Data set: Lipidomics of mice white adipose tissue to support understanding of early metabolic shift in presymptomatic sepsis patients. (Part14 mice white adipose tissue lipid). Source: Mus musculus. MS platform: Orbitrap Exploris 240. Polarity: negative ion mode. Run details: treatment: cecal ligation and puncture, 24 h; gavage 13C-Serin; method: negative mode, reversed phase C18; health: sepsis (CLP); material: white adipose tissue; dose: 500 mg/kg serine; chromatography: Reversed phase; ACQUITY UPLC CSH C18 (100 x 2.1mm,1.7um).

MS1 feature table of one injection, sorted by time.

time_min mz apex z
4.57 819.518 1.6e5 1
4.57 834.529 1.6e5 1
4.57 830.555 1.6e5 1
4.58 774.021 2.6e5 -
4.58 755.097 1.9e5 1
4.58 542.442 1.8e5 1
4.58 776.019 1.7e5 -
4.61 640.434 4.1e5 1
4.62 776.544 3.0e5 1
4.62 778.502 3.0e5 1
4.62 261.892 2.7e5 -
4.62 263.889 1.8e5 -
4.64 702.450 3.5e5 1
4.64 579.070 2.7e5 1
4.64 669.120 2.7e5 1
4.64 502.137 2.7e5 1
4.64 780.515 2.0e5 1
4.64 512.166 1.9e5 -
4.64 858.087 1.6e5 1
4.64 492.109 1.6e5 1
4.65 743.138 2.8e5 1
4.65 572.190 2.4e5 1
4.65 671.097 1.7e5 -
4.65 618.477 1.7e5 -
4.65 582.217 1.6e5 -
4.66 855.502 7.8e5 1
4.66 210.950 6.3e5 -
4.66 256.955 5.5e5 -
4.66 221.025 5.4e5 -
4.66 888.454 3.3e5 1
4.66 748.468 2.3e5 1
4.66 956.441 1.9e5 -
4.66 271.921 1.8e5 -
4.67 826.484 5.8e5 1
4.67 493.242 3.4e5 1
4.67 299.002 3.1e5 -
4.67 894.471 1.8e5 1
4.68 341.049 1.8e5 -
4.68 769.501 1.7e5 1
4.70 605.376 1.4e5 -
4.72 754.502 6.1e5 1
4.72 530.443 1.5e5 -
4.73 898.079 5.9e5 -
4.73 891.090 3.9e5 -
4.73 907.112 2.6e5 -
4.73 731.066 2.3e5 1
4.74 945.066 4.6e5 1
4.74 871.183 4.6e5 -
4.74 915.190 4.3e5 1
4.74 872.184 4.2e5 -
4.74 823.185 4.0e5 1
4.74 971.100 2.6e5 -
4.74 888.394 2.6e5 -
4.74 901.120 1.9e5 -
4.74 915.089 1.7e5 1
4.74 924.025 1.7e5 -
4.74 985.114 1.5e5 -
4.75 203.087 8.9e5 -
4.75 758.438 5.1e5 1
4.75 820.407 4.6e5 1
4.75 953.096 3.9e5 -
4.75 889.050 3.8e5 -
4.75 918.170 2.5e5 -
4.75 857.115 2.3e5 -
4.75 955.095 2.2e5 -
4.75 795.517 2.0e5 -
4.75 846.165 2.0e5 -
4.75 839.172 1.9e5 -
4.75 848.161 1.7e5 -
4.75 928.066 1.5e5 -
4.75 962.070 1.4e5 -
4.75 859.115 1.4e5 -
4.75 570.846 1.4e5 -
4.76 688.492 8.1e5 1
4.76 297.047 5.1e5 -
4.76 203.074 4.2e5 -
4.76 828.196 3.7e5 -
4.76 886.113 3.0e5 -
4.76 847.087 2.7e5 1
4.76 201.071 2.4e5 -
4.76 970.100 2.2e5 -
4.76 783.187 1.5e5 -
4.77 880.060 3.7e5 -
4.77 849.084 3.0e5 -
4.77 923.142 3.0e5 1
4.77 899.079 3.0e5 -
4.77 845.164 2.0e5 -
4.77 750.529 1.8e5 -
4.77 837.174 1.6e5 -
4.77 227.492 1.6e5 -
4.77 784.188 1.4e5 -
4.78 942.066 8.0e5 1
4.78 920.029 6.8e5 1
4.78 952.094 4.9e5 -
4.78 918.032 4.4e5 1
4.78 954.094 3.6e5 -
4.78 900.120 3.2e5 -
4.78 905.061 2.7e5 1
4.78 941.146 2.2e5 -
4.78 909.067 2.1e5 -
